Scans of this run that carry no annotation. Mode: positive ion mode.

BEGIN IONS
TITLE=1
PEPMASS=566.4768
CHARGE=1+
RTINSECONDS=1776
295.1325 4
298.2695 18
316.2966 2
356.2074 4
548.4869 100
549.4800 4
END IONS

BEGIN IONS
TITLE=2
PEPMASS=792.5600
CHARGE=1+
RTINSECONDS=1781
605.6110 13
606.6214 18
607.5930 100
608.2784 4
774.6364 4
END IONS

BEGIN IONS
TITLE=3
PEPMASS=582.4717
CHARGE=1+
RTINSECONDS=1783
298.2781 66
316.2936 60
342.3773 3
354.2986 5
372.2853 100
373.2943 61
456.3246 5
526.2800 9
564.4755 70
565.4689 6
END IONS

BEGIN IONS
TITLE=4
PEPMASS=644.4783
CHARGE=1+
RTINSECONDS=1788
132.1027 100
285.2885 17
341.2911 33
342.3248 14
355.3233 29
359.2929 41
609.4227 15
625.7260 15
626.5505 73
627.5300 50
END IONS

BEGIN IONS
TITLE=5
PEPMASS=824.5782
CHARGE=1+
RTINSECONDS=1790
184.0178 28
544.3777 7
551.5277 9
606.3939 8
611.5179 8
625.5505 18
639.6043 88
644.4164 6
788.6471 6
806.5933 100
END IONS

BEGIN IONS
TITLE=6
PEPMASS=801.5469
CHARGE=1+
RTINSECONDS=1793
144.0462 2
170.9352 3
184.0731 100
185.0764 11
219.1741 45
295.7609 3
363.7954 2
429.3951 2
459.1270 2
628.4391 2
END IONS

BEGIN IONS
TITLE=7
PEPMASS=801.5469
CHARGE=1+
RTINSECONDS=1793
184.0253 14
203.0765 5
219.1294 100
580.4899 5
581.4158 5
621.5257 5
728.4888 9
782.6143 4
783.6694 19
784.5045 30
END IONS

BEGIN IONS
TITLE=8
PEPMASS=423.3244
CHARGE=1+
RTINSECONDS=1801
310.2122 4
311.1730 7
339.2280 8
353.2532 3
367.2595 100
387.3273 3
395.2865 6
405.3350 29
406.2855 4
408.2867 9
END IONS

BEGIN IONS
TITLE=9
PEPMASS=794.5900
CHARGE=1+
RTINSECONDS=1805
184.0178 47
408.2799 23
418.3098 11
436.2977 23
523.4905 25
607.5806 55
608.5822 31
609.5839 100
653.5463 21
776.5415 58
END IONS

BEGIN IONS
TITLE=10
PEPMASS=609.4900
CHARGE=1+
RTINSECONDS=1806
141.0545 2
237.1119 5
281.1379 4
298.3103 100
299.3133 32
337.2006 7
590.4772 6
591.4805 6
609.4917 65
END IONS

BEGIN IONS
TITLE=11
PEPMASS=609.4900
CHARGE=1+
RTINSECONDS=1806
298.2963 100
299.2985 28
337.1923 5
553.3585 5
590.5215 19
591.5123 13
609.4899 33
END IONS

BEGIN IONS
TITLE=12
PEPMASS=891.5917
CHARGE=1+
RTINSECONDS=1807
507.2165 14
539.4134 13
631.6814 36
706.5997 100
847.6946 11
855.6537 11
862.7756 8
873.6512 77
874.6746 13
891.6042 19
END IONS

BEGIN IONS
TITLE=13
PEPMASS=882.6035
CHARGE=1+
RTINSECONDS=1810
184.0240 12
544.3085 9
622.5464 48
627.6353 14
752.5182 7
823.6931 7
836.6300 8
846.6422 9
864.6190 100
865.6578 10
END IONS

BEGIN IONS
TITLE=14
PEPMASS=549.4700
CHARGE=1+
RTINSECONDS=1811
95.0856 1
219.1742 10
220.1775 6
270.2789 30
271.2823 23
288.2892 1
305.2110 2
306.2140 2
493.4081 1
549.4705 100
END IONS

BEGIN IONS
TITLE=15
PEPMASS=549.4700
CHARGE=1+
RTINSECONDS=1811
219.1335 19
220.1314 10
270.2405 100
271.2406 63
305.1451 9
306.1574 7
437.2253 7
492.5689 8
493.3071 81
549.4764 84
END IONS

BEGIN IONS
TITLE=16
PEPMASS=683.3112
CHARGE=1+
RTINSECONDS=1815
502.6872 6
503.5847 7
548.4542 13
549.4310 55
609.4239 6
624.4625 85
627.3265 37
647.5571 10
665.4692 45
666.4078 100
END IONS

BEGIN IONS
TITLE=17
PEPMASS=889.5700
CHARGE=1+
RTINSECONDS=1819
148.9588 8
184.0729 93
185.0757 9
202.2322 7
283.0181 100
284.0223 25
285.0224 16
400.8196 7
606.5514 7
607.5540 16
END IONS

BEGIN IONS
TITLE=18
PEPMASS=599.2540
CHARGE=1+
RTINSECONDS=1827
225.1265 33
269.1741 2
313.2141 34
339.9399 18
542.3177 2
543.2931 5
580.6379 3
582.1219 100
582.7593 2
END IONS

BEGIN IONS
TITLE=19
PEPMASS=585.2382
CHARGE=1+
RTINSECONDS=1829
211.1390 23
297.1843 3
298.2378 6
339.9633 16
473.3128 2
528.3392 5
529.3104 14
566.5266 10
568.0712 100
568.8224 2
END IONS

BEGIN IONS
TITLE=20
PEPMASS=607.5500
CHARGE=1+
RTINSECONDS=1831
265.2649 5
266.2660 5
267.2701 3
268.2837 2
495.3098 13
551.3465 100
552.0673 5
END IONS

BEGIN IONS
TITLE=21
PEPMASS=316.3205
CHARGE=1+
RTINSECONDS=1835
88.1152 2
106.0800 9
256.2015 2
260.1374 3
270.2316 78
285.2099 3
287.3256 3
297.2803 2
298.2800 25
316.3172 100
END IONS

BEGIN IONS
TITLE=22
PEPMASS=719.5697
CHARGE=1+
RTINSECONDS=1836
184.0022 87
184.8920 2
362.3642 3
380.2179 4
381.2161 5
463.3276 8
465.3473 32
578.6096 2
701.5847 100
END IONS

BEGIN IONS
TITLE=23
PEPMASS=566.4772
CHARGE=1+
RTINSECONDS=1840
295.1478 12
298.2797 77
316.2923 16
356.2166 7
440.3281 5
510.3795 6
528.3261 4
530.3592 6
548.4915 100
549.4881 7
END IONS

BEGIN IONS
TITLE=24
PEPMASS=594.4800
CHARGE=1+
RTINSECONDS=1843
104.1068 100
105.1101 29
106.1106 3
124.9994 3
184.0730 21
185.0769 6
298.3098 11
299.3132 12
509.4057 6
594.4823 26
END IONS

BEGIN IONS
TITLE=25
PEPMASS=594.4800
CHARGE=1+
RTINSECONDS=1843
184.0071 34
298.2938 41
299.2827 47
509.4241 54
534.4567 17
538.3898 48
575.5345 26
576.4762 100
577.4327 59
585.6476 18
END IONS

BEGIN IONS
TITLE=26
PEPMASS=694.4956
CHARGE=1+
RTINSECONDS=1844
183.9970 28
319.2657 8
337.3342 19
514.4990 9
532.5603 3
582.3944 4
607.4063 100
638.3747 23
676.5229 24
677.5543 4
END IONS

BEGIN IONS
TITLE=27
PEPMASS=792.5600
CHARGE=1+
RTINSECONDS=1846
605.5941 13
606.6145 18
607.5803 100
608.4974 2
774.5738 3
END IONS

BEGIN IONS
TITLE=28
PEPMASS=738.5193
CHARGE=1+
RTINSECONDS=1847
132.0421 3
132.1381 58
184.0731 100
185.0766 14
186.0768 6
218.1019 6
285.9640 3
584.2964 3
639.3226 3
717.4132 3
END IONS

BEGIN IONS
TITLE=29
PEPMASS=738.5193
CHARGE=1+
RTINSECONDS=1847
183.9924 100
185.0545 17
218.0501 20
364.2128 27
375.2261 70
597.5744 50
603.5309 9
682.4817 8
720.5794 66
721.5891 10
END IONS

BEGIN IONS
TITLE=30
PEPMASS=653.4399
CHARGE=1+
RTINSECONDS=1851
199.0534 7
251.0865 7
259.0236 8
341.2660 11
367.2900 8
515.3282 31
517.3354 25
533.3341 73
597.3379 31
635.4548 100
END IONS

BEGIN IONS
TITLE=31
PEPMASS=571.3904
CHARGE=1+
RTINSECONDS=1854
233.1508 2
253.0983 2
403.2026 19
459.2650 100
515.3273 33
571.3875 4
END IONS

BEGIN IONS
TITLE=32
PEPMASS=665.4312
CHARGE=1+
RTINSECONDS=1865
443.2462 11
499.3142 7
553.3192 5
591.3608 12
609.3652 66
647.4340 100
END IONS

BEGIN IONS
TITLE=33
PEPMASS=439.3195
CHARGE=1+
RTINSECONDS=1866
233.1399 8
243.1149 2
327.0480 6
382.2913 5
383.2317 36
384.2284 4
420.3695 2
421.3142 8
422.3104 2
439.3192 100
END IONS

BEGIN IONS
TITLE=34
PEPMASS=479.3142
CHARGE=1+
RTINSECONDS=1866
349.1817 5
367.1087 17
367.1900 100
423.1723 23
423.2623 3
423.3004 3
END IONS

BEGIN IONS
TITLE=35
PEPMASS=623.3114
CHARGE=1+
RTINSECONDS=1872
249.2145 3
267.2411 52
321.9975 26
356.9918 3
511.2868 11
567.3396 100
568.0375 4
604.7269 3
606.2226 77
606.8625 2
END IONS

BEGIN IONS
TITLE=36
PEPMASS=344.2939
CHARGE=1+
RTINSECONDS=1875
270.2838 10
283.2998 11
288.2938 100
298.2880 41
325.3661 14
326.2372 77
327.1641 60
328.1437 11
329.2711 34
330.2914 15
END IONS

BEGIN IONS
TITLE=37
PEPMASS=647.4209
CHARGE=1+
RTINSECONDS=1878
183.9922 6
423.1578 13
479.2360 53
480.2552 16
535.3215 67
536.3146 19
591.3676 100
592.3853 8
628.7089 5
629.5580 11
END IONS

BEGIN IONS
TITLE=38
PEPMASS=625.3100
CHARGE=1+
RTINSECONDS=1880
267.2309 29
268.2469 12
269.2445 14
323.0543 6
323.9915 14
339.2660 58
341.2713 19
568.3328 12
569.3586 32
608.1545 100
END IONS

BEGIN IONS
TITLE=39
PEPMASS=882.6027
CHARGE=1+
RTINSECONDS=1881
184.0304 12
282.9482 21
621.5666 18
622.5720 89
623.5429 22
697.5640 11
723.5216 13
795.5207 23
864.5984 100
865.6434 17
END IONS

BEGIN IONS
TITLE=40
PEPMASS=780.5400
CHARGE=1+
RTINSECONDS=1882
183.9953 100
184.9714 20
537.3970 9
593.4296 11
621.5564 16
622.4740 9
639.5079 15
650.4458 14
666.4611 9
762.5154 23
END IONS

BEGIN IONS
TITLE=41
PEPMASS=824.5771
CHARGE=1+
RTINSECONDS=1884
184.0019 22
522.3875 4
537.5317 3
551.5239 22
611.6528 8
625.5320 19
639.6031 48
765.5908 3
806.6227 100
807.5583 4
END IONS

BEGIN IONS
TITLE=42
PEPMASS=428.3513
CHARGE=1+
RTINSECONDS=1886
242.9931 14
288.2462 67
299.0112 83
309.2640 12
311.2566 27
318.8467 13
340.9589 11
355.0041 100
410.3830 38
411.3074 33
END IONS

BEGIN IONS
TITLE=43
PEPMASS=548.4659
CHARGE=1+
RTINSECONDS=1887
219.1447 15
270.2496 65
288.2714 2
305.1603 8
376.4174 5
394.4107 32
492.4050 7
505.3719 3
530.4263 100
531.4961 4
END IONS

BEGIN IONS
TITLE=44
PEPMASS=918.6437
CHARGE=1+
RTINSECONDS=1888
184.0734 25
219.1744 11
399.1801 100
430.1360 4
455.2419 33
511.3035 36
565.2534 11
567.3641 11
623.4274 8
752.6013 4
END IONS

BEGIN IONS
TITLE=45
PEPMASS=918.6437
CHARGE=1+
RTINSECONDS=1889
399.2036 12
455.2513 11
511.3382 23
565.2092 100
567.5097 4
621.2441 99
623.4296 5
677.2859 60
733.4404 14
900.7899 4
END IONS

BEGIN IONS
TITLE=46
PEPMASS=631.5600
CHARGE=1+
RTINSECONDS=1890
265.1913 9
273.2212 10
291.2197 8
293.2387 13
341.2956 100
342.2857 17
347.2764 16
557.5589 9
575.3107 9
613.5401 11
END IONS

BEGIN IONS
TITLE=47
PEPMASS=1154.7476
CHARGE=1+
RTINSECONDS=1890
165.0543 27
219.1743 47
221.1167 40
415.1736 48
471.2360 26
563.2258 36
579.2222 100
635.2831 58
691.3477 46
747.4082 49
END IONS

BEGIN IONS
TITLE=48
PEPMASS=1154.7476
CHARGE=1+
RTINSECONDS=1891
579.2234 10
635.3789 8
691.4335 13
745.2631 91
747.4187 12
801.2836 100
857.2886 69
913.3798 33
951.5081 9
969.5334 8
END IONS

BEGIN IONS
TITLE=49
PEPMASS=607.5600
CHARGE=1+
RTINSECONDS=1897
247.1970 3
248.2255 3
265.2141 15
266.2285 16
267.2476 9
268.2217 6
322.2701 3
495.2867 9
532.5664 3
551.3586 100
END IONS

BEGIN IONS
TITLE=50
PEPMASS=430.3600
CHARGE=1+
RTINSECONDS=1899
98.9841 12
171.1380 4
208.9535 3
311.2941 100
328.2707 5
360.0292 5
END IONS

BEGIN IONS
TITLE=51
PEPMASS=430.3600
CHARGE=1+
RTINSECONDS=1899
299.3711 9
300.1683 21
301.1245 28
311.2880 100
320.7862 6
342.0603 6
356.3375 27
357.1964 43
412.4592 19
413.2628 15
END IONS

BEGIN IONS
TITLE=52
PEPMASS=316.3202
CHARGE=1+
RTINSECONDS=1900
106.0903 14
188.1645 3
256.3201 4
259.2861 2
260.1989 3
270.2619 20
280.9187 2
298.3048 27
299.2799 4
316.3168 100
END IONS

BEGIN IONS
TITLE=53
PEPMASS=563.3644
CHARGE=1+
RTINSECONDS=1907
107.0491 5
395.1765 14
451.2392 100
507.3019 18
END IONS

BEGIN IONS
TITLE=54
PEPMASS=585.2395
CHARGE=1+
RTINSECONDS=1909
298.3102 2
417.1604 14
417.2170 3
473.2243 100
529.2910 15
END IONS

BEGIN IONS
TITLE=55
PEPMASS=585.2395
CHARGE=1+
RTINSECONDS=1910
211.1478 2
473.2387 10
529.2876 100
529.9274 5
567.9893 12
END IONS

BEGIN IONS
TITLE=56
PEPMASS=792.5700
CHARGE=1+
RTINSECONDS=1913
184.0340 7
605.6081 14
606.6193 19
607.5817 100
608.2482 4
651.5769 3
774.6114 3
END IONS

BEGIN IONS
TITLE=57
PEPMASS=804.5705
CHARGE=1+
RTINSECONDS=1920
184.0378 15
605.5899 100
606.2849 4
619.5949 17
786.6409 5
END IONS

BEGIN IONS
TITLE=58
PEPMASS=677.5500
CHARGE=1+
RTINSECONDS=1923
184.0730 100
185.0768 28
186.0772 11
END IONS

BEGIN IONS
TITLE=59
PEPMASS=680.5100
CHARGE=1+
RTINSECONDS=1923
124.9997 4
184.0731 100
185.0768 27
186.0775 13
END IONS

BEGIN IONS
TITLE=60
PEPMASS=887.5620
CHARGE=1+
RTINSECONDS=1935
282.9617 43
341.3234 7
343.1776 4
603.3510 2
605.5542 19
626.6912 2
627.5709 100
628.4874 2
645.6653 5
869.6215 13
END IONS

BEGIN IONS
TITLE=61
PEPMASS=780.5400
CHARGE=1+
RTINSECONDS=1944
122.0712 3
124.9997 2
184.0731 100
185.0768 20
186.0775 6
233.1898 3
529.3563 6
530.3597 4
547.3667 12
548.3702 8
END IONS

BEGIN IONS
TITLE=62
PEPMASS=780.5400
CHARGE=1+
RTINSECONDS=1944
183.9828 100
184.9837 21
185.9707 6
529.3551 13
530.3383 6
547.3652 63
548.3554 27
639.4901 4
762.5900 3
END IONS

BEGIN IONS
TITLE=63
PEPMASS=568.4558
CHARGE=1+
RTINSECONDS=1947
297.1485 5
298.2963 100
316.2819 2
512.2836 10
550.4221 4
END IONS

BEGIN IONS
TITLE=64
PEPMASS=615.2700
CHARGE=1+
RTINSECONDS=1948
239.1672 27
240.1862 11
241.1786 10
339.9724 5
341.1075 6
341.9451 10
559.4064 3
597.2029 14
598.2301 100
END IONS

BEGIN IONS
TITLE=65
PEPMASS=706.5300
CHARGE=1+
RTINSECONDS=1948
184.0318 100
185.0337 21
186.0306 9
339.9965 10
349.3414 6
552.2023 3
566.2686 2
580.2682 3
594.2699 3
650.4372 6
END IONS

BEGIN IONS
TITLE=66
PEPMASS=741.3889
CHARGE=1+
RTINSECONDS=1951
95.0856 4
109.1011 3
121.1015 3
135.1147 2
155.0101 20
184.0732 100
185.0768 16
186.0774 3
211.0368 10
265.2517 2
END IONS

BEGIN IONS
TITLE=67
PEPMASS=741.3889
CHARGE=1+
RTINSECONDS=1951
184.0260 41
265.3189 10
378.3522 11
600.6141 21
604.5327 16
605.6229 15
617.5011 36
706.4766 12
723.4599 50
724.3972 100
END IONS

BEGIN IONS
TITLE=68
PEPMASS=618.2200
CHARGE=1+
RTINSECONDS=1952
280.1217 29
339.2685 19
341.2869 100
342.2673 24
561.4222 20
562.4617 82
582.6183 16
599.6162 52
600.4833 76
601.4114 52
END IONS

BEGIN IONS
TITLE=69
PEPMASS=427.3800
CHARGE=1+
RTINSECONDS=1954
128.9886 14
185.0855 27
203.0384 9
269.1777 100
270.2343 12
287.1742 20
297.1963 11
315.2067 48
371.2550 5
409.3511 5
END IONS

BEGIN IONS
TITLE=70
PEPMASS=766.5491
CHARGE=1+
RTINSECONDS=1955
184.0197 100
364.2820 4
377.2342 3
403.2587 7
583.3884 3
625.5552 33
679.4525 2
706.5147 3
748.5350 18
749.5355 7
END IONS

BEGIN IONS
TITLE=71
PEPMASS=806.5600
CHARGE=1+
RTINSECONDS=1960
183.9953 100
184.9866 17
186.0137 5
605.6523 7
606.5899 13
607.5869 54
620.5878 3
621.5702 24
665.5297 4
788.5549 18
END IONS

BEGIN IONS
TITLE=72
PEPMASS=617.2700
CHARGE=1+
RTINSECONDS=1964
239.2405 12
240.2055 15
241.2390 12
341.2758 11
342.0636 11
343.0090 5
344.0174 4
561.4758 3
598.6329 6
600.1473 100
END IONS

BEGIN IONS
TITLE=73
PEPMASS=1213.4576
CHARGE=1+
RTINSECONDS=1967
629.6876 37
692.5945 46
700.6804 35
957.6704 37
1089.9368 41
1160.7283 34
1165.9572 45
1168.6970 33
1195.2310 100
1196.1115 94
END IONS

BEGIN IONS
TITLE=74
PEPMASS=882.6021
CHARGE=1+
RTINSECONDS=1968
282.9750 36
600.6678 11
622.6165 100
623.6281 14
627.6351 16
697.6783 17
795.5871 39
847.4913 11
864.6187 88
865.7931 18
END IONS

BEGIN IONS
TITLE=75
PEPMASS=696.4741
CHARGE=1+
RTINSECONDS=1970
184.0731 12
185.0766 3
250.2526 17
262.2527 100
272.2579 4
280.2629 7
516.4768 10
518.4923 4
584.3234 4
640.3852 3
END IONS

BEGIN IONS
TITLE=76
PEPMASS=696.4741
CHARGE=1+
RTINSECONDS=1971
262.1969 6
272.2036 2
504.4785 5
516.4973 100
518.5091 11
534.4844 41
640.3990 18
678.6750 4
679.4868 17
END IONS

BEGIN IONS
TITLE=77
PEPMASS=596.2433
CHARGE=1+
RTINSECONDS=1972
227.1482 14
239.1608 100
311.2230 13
312.3192 5
339.9771 56
539.3797 7
540.3463 16
577.7062 9
578.5358 13
579.4385 10
END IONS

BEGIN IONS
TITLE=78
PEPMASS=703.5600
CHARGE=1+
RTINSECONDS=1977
184.0377 100
185.0784 25
186.1284 12
685.6660 11
END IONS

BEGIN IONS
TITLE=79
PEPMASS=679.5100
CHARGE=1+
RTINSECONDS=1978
184.0083 82
185.0201 15
417.1957 2
473.2798 2
567.3180 14
623.3676 100
624.0394 5
661.4518 6
END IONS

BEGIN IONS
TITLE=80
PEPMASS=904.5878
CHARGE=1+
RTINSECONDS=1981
184.0369 10
578.1896 12
603.6517 9
604.5804 15
605.6184 17
719.7307 22
868.7679 10
886.6409 100
887.6651 40
904.5790 65
END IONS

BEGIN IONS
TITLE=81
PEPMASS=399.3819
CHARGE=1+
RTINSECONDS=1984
119.0854 6
175.0150 2
199.0728 3
249.0307 5
291.0775 5
343.0722 100
343.2234 4
381.3474 2
END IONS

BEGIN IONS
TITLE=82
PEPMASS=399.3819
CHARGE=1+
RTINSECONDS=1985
97.0820 13
111.1128 19
125.0826 12
139.0946 10
255.1654 9
299.1348 36
307.3062 17
325.3074 15
343.0948 100
381.3106 57
END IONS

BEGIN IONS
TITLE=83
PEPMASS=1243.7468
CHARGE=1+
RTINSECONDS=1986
683.4509 8
704.6751 17
722.4139 7
781.8008 9
823.5240 14
889.4976 10
1058.7764 10
1075.8326 7
1183.7375 15
1226.5690 100
END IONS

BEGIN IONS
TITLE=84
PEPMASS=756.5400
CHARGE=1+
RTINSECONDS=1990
183.9981 100
184.9951 28
186.0132 11
255.1850 4
615.5212 5
697.5251 3
738.5215 4
END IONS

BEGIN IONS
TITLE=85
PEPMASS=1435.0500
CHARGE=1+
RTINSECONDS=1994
704.5362 91
705.5346 90
718.6063 13
719.5397 14
730.5480 99
731.5457 100
744.5695 12
745.6177 13
914.6686 6
1376.1307 11
END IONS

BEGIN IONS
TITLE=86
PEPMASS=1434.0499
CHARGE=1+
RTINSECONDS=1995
704.5524 88
705.6256 2
718.5582 13
730.5619 100
731.5110 2
744.6813 13
887.6877 6
913.6716 5
1375.0720 5
END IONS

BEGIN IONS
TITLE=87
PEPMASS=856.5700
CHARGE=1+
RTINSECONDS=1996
184.0116 100
184.9613 18
186.0717 4
657.5971 16
671.6697 17
769.5792 8
770.5602 3
797.6465 3
837.8370 5
838.8176 16
END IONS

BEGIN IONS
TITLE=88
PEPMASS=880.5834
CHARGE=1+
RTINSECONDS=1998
184.0318 100
552.4319 3
556.6024 12
568.5269 6
605.5936 4
681.6921 7
695.6332 10
793.6162 4
862.6011 13
863.9822 3
END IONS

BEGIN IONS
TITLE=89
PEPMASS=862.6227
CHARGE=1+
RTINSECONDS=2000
117.9214 6
120.9660 8
184.0729 100
207.9973 27
236.0268 9
264.2679 17
521.4703 9
543.4366 10
667.4177 8
677.5508 7
END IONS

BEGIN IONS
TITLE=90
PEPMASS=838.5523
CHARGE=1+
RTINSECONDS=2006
184.0384 11
652.7229 3
653.5841 100
654.2493 4
820.6629 10
END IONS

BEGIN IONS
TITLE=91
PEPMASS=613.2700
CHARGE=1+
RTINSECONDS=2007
239.1679 51
339.9654 18
594.7995 2
596.1991 100
END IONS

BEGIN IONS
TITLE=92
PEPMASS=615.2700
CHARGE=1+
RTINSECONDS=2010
239.2018 29
240.2528 7
241.2300 12
340.0291 6
341.1040 7
341.9885 12
559.4556 5
597.0869 10
598.1924 100
607.3865 3
END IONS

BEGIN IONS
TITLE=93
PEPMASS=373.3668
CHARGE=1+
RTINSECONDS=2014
85.1157 2
93.0490 83
197.2181 3
211.1847 3
311.3718 3
316.3391 3
317.1743 5
355.3438 100
356.0924 3
357.1645 10
END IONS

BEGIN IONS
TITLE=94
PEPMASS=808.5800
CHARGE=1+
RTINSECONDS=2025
184.0063 100
482.3717 21
537.3986 7
621.5395 8
649.4753 16
650.4674 28
666.4808 5
667.5436 8
678.4913 10
790.5962 86
END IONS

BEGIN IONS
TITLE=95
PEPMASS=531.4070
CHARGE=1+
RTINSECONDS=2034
111.0670 8
167.0764 5
185.1041 4
273.1159 45
291.1261 33
345.1566 100
390.3176 3
475.2588 8
512.7558 5
513.3920 57
END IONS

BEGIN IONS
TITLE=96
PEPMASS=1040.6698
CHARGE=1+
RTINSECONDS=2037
518.5831 3
536.5861 29
554.6483 3
698.6198 3
860.7815 12
878.6731 8
1022.1022 8
1022.7454 100
1023.7568 4
END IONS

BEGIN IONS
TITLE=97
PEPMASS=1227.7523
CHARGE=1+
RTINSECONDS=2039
520.5630 22
844.7496 40
862.7621 23
900.6608 43
1006.7966 52
1024.7091 43
1042.6787 23
1098.7291 21
1154.7310 68
1209.9066 100
END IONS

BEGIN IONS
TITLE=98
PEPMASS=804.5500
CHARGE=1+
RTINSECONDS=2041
184.0205 70
605.5665 100
606.1871 5
619.5998 31
744.5142 10
745.5310 6
786.6323 8
END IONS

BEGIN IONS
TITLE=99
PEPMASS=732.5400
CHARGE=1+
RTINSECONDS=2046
184.0381 100
185.0233 27
186.0443 12
END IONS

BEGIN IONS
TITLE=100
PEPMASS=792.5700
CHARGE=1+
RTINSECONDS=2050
184.0463 15
605.6152 15
606.6371 18
607.5991 100
608.2554 5
651.6151 4
774.6739 6
END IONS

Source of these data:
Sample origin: Homo sapiens
Acquired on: LTQ Orbitrap Velos
Preparation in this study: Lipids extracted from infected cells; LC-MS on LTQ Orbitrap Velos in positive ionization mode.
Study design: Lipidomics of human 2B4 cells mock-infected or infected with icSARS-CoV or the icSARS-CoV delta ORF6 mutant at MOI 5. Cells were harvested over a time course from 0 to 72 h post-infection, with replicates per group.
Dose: MOI 5
Material: cells
Time: 60 h post-infection
Treatment: icSARS-CoV infection
Strain: 2B4
Method: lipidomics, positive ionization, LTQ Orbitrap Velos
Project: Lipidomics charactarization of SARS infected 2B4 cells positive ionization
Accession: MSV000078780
